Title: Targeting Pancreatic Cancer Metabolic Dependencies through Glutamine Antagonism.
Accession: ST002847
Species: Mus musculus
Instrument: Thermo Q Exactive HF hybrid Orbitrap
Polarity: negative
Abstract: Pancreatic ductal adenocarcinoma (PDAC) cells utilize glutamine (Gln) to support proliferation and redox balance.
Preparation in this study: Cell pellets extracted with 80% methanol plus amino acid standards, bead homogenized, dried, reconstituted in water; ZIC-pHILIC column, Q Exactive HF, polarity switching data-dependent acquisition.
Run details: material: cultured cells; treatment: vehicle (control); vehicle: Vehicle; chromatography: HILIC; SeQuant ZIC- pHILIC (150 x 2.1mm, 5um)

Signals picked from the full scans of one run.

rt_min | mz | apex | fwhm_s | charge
21.13 | 114.9350 | 1.7e5 | 26 | -
21.13 | 170.0199 | 3.0e4 | 43 | -
21.13 | 121.9496 | 2.9e4 | 18 | -
21.13 | 166.0927 | 2.7e4 | 18 | -
21.15 | 91.0365 | 5.0e4 | 7 | -
21.19 | 172.9990 | 5.0e4 | 23 | -
21.19 | 156.9427 | 3.5e4 | 23 | -
21.22 | 139.0058 | 1.1e5 | 26 | -
21.31 | 94.9959 | 7.7e4 | 12 | -
21.35 | 155.9460 | 5.1e4 | 58 | -
21.38 | 94.9629 | 1.1e5 | 26 | -
21.38 | 91.0053 | 5.3e4 | 26 | -
21.45 | 139.0058 | 8.8e4 | 13 | -
21.45 | 134.9719 | 5.2e4 | 81 | -
21.45 | 172.9973 | 4.5e4 | 14 | -
21.47 | 205.8315 | 5.4e4 | 280 | -
21.47 | 91.0050 | 5.0e4 | 7 | -
21.47 | 106.0397 | 4.7e4 | 4 | -
21.47 | 93.0176 | 4.3e4 | 43 | -
21.49 | 94.9625 | 1.1e5 | 15 | -
21.49 | 127.9825 | 4.2e4 | 6 | -
21.54 | 155.9461 | 5.3e4 | 26 | 1
21.56 | 121.9480 | 2.8e4 | 12 | -
21.58 | 172.9155 | 5.6e4 | 7 | -
21.58 | 76.9567 | 2.7e4 | 47 | -
21.61 | 94.9957 | 5.0e4 | 10 | -
21.63 | 106.0397 | 7.1e4 | 5 | -
21.65 | 139.0059 | 1.1e5 | 30 | -
21.65 | 155.9459 | 4.8e4 | 12 | -
21.65 | 128.0357 | 3.6e4 | 15 | -
21.65 | 166.0927 | 2.9e4 | 15 | -
21.65 | 76.9813 | 2.7e4 | 16 | -
21.67 | 135.0293 | 2.8e4 | 40 | -
21.72 | 114.9350 | 1.8e5 | 39 | -
21.72 | 94.9629 | 1.1e5 | 25 | -
21.72 | 80.9640 | 7.9e4 | 18 | -
21.72 | 172.9159 | 5.9e4 | 10 | -
21.72 | 91.0052 | 5.3e4 | 19 | -
21.72 | 127.9827 | 4.3e4 | 19 | -
21.72 | 166.0144 | 3.0e4 | 15 | -
21.74 | 121.9475 | 2.6e4 | 8 | -
21.79 | 172.9982 | 5.8e4 | 11 | -
21.81 | 194.9390 | 5.6e4 | 210 | -
21.86 | 94.9963 | 4.3e4 | 10 | -
21.88 | 170.0200 | 3.3e4 | 41 | -
21.93 | 89.0416 | 1.0e5 | 88 | -
21.93 | 106.0397 | 7.8e4 | 7 | -
21.93 | 91.0054 | 5.3e4 | 32 | -
21.93 | 91.0371 | 3.8e4 | 7 | -
21.93 | 172.9994 | 3.7e4 | 7 | -
21.95 | 169.0974 | 5.4e4 | 84 | -
22.00 | 158.9431 | 6.3e4 | 15 | -
22.02 | 94.9962 | 1.1e5 | 39 | -
22.02 | 91.0366 | 5.4e4 | 7 | -
22.02 | 76.9811 | 2.7e4 | 18 | -
22.04 | 128.0357 | 3.6e4 | 26 | -
22.04 | 166.0919 | 3.0e4 | 18 | -
22.04 | 121.9497 | 2.7e4 | 14 | -
22.06 | 172.9167 | 5.8e4 | 10 | -
22.06 | 206.0460 | 4.8e4 | 203 | -
22.06 | 127.9833 | 4.2e4 | 10 | -
22.06 | 170.0198 | 3.2e4 | 21 | -
22.09 | 121.0283 | 4.3e4 | 189 | -
22.09 | 156.9426 | 4.0e4 | 50 | -
22.13 | 155.9460 | 5.1e4 | 37 | -
22.20 | 93.0176 | 4.9e4 | 80 | -
22.25 | 165.0185 | 5.9e4 | 67 | -
22.25 | 204.9124 | 3.8e4 | 147 | -
22.25 | 78.9657 | 3.1e4 | 218 | -
22.25 | 121.9503 | 2.8e4 | 8 | -
22.27 | 114.9350 | 1.7e5 | 25 | -
22.27 | 158.9431 | 5.0e4 | 21 | -
22.27 | 77.9684 | 3.7e4 | 354 | -
22.30 | 167.0568 | 3.1e4 | 72 | -
22.34 | 121.9514 | 2.8e4 | 7 | -
22.36 | 94.9631 | 9.7e4 | 10 | -
22.36 | 172.9993 | 4.9e4 | 5 | -
22.36 | 91.0370 | 4.7e4 | 5 | -
22.36 | 170.0198 | 3.3e4 | 25 | -
22.36 | 166.0151 | 3.1e4 | 19 | -
22.36 | 166.0931 | 2.6e4 | 15 | -
22.39 | 106.0396 | 4.8e4 | 7 | -
22.39 | 154.9118 | 2.7e4 | 19 | -
22.41 | 94.9626 | 1.1e5 | 19 | -
22.41 | 155.9459 | 5.6e4 | 30 | 1
22.45 | 128.0348 | 3.9e4 | 160 | -
22.48 | 94.9961 | 1.1e5 | 8 | -
22.48 | 80.9640 | 8.4e4 | 163 | -
22.48 | 169.0974 | 6.5e4 | 67 | -
22.48 | 172.9978 | 6.2e4 | 14 | -
22.48 | 91.0365 | 5.4e4 | 14 | -
22.48 | 166.0917 | 3.1e4 | 14 | -
22.48 | 154.9809 | 2.7e4 | 14 | -
22.50 | 158.9432 | 4.6e4 | 43 | -
22.50 | 91.0056 | 3.1e4 | 7 | -
22.55 | 94.9964 | 1.2e5 | 5 | -
22.55 | 94.9621 | 4.8e4 | 8 | -
22.55 | 121.9504 | 2.9e4 | 18 | -
22.57 | 139.0059 | 1.1e5 | 73 | -
22.59 | 172.9993 | 3.7e4 | 12 | -
22.61 | 94.9627 | 1.1e5 | 25 | -
22.61 | 172.9155 | 6.1e4 | 40 | -
22.61 | 91.0051 | 5.6e4 | 14 | -
22.61 | 166.0142 | 3.0e4 | 30 | -
22.61 | 106.0397 | 2.8e4 | 8 | -
22.61 | 154.9111 | 2.7e4 | 15 | -
22.66 | 292.8906 | 4.1e4 | 190 | -
22.73 | 94.9964 | 1.1e5 | 14 | -
22.75 | 74.0236 | 2.9e4 | 106 | -
22.78 | 172.9992 | 4.8e4 | 10 | -
22.78 | 91.0370 | 4.5e4 | 11 | -
22.78 | 170.0200 | 2.7e4 | 30 | -
22.80 | 114.9350 | 1.7e5 | 23 | -
22.80 | 96.9761 | 1.4e5 | 391 | -
22.80 | 172.9165 | 5.7e4 | 10 | -
22.80 | 91.0054 | 5.6e4 | 10 | -
22.80 | 127.9831 | 4.2e4 | 10 | -
22.80 | 314.8850 | 3.6e4 | 172 | -
22.80 | 166.0151 | 3.0e4 | 5 | -
22.80 | 121.9534 | 2.8e4 | 8 | -
22.80 | 154.9119 | 2.6e4 | 10 | -
22.84 | 167.0569 | 3.1e4 | 73 | -
22.87 | 94.9960 | 1.2e5 | 8 | -
22.87 | 91.0049 | 4.4e4 | 5 | -
22.87 | 121.9512 | 2.7e4 | 23 | -
22.91 | 172.9978 | 5.8e4 | 25 | -
22.91 | 91.0365 | 5.5e4 | 23 | -
22.91 | 166.0917 | 3.1e4 | 25 | -
22.91 | 76.9810 | 2.7e4 | 37 | -
22.94 | 233.9234 | 3.1e4 | 153 | -
22.96 | 406.9012 | 5.9e4 | 210 | -
22.96 | 134.9719 | 5.6e4 | 122 | -
22.96 | 121.9518 | 2.6e4 | 10 | -
23.00 | 140.9768 | 3.1e4 | 39 | -
23.05 | 155.9459 | 4.8e4 | 68 | -
23.05 | 106.0397 | 3.8e4 | 6 | -
23.05 | 127.9822 | 3.4e4 | 17 | -
23.07 | 132.8665 | 3.7e4 | 175 | -
23.10 | 174.9539 | 1.4e5 | 179 | -
23.10 | 156.9427 | 3.9e4 | 106 | -
23.12 | 167.0566 | 3.3e4 | 21 | -
23.12 | 121.9540 | 2.8e4 | 10 | -
23.14 | 114.9350 | 1.6e5 | 12 | -
23.14 | 203.8335 | 5.3e4 | 282 | -
23.17 | 94.9629 | 1.2e5 | 28 | -
23.17 | 94.9960 | 1.1e5 | 8 | -
23.19 | 94.9634 | 4.1e4 | 12 | -
23.21 | 328.9241 | 5.1e4 | 177 | -
23.28 | 128.0358 | 2.8e4 | 22 | -
23.30 | 94.9963 | 1.1e5 | 16 | -
23.30 | 91.0368 | 5.5e4 | 12 | -
23.30 | 172.9985 | 5.4e4 | 22 | -
23.30 | 166.0924 | 3.0e4 | 14 | -
23.30 | 121.9535 | 2.9e4 | 5 | -
23.37 | 114.9350 | 1.5e5 | 18 | -
23.37 | 139.0058 | 9.0e4 | 12 | -
23.37 | 90.9701 | 4.8e4 | 364 | -
23.37 | 254.9183 | 2.8e4 | 149 | -
23.39 | 250.9468 | 3.8e4 | 150 | -
23.42 | 94.9623 | 1.0e5 | 10 | -
23.42 | 172.9151 | 4.9e4 | 15 | -
23.42 | 127.9823 | 3.5e4 | 15 | -
23.42 | 170.0201 | 2.7e4 | 41 | -
23.42 | 121.9553 | 2.7e4 | 5 | -
23.44 | 172.9164 | 5.9e4 | 40 | -
23.44 | 127.9831 | 3.9e4 | 15 | -
23.44 | 170.0195 | 2.6e4 | 17 | -
23.44 | 76.9568 | 2.6e4 | 11 | -
23.46 | 169.0974 | 6.7e4 | 58 | -
23.46 | 165.0186 | 5.1e4 | 30 | -
23.46 | 121.9534 | 2.7e4 | 4 | -
23.49 | 172.9974 | 4.9e4 | 15 | -
23.51 | 93.0176 | 4.9e4 | 51 | -
23.53 | 139.0059 | 8.4e4 | 17 | -
23.53 | 167.0569 | 3.2e4 | 28 | -
23.56 | 91.0049 | 4.9e4 | 19 | -
23.56 | 166.0138 | 2.8e4 | 25 | -
23.58 | 168.0493 | 3.0e4 | 45 | -
23.60 | 91.0370 | 4.8e4 | 25 | -
23.60 | 172.9992 | 4.2e4 | 12 | -
23.62 | 158.9431 | 4.8e4 | 66 | -
23.62 | 121.9542 | 2.7e4 | 10 | -
23.69 | 155.9462 | 3.6e4 | 36 | -
23.72 | 94.9626 | 1.1e5 | 11 | -
23.72 | 91.0052 | 5.8e4 | 12 | -
23.72 | 127.9828 | 3.6e4 | 16 | -
23.72 | 166.0146 | 3.0e4 | 16 | -
23.72 | 121.9530 | 2.7e4 | 10 | -
23.74 | 244.9049 | 5.0e4 | 161 | -
23.76 | 114.9350 | 1.5e5 | 21 | -
23.76 | 125.8987 | 9.3e4 | 35 | -
23.78 | 139.0058 | 5.6e4 | 36 | -
23.83 | 312.0102 | 4.4e4 | 198 | -
23.83 | 166.0917 | 3.0e4 | 39 | -
23.85 | 310.8768 | 3.0e4 | 69 | -
23.87 | 172.9168 | 3.5e4 | 8 | -
23.87 | 127.9833 | 2.9e4 | 11 | -
23.90 | 91.0055 | 5.6e4 | 13 | -
23.90 | 264.9076 | 4.5e4 | 71 | -
23.90 | 417.9742 | 2.8e4 | 37 | -
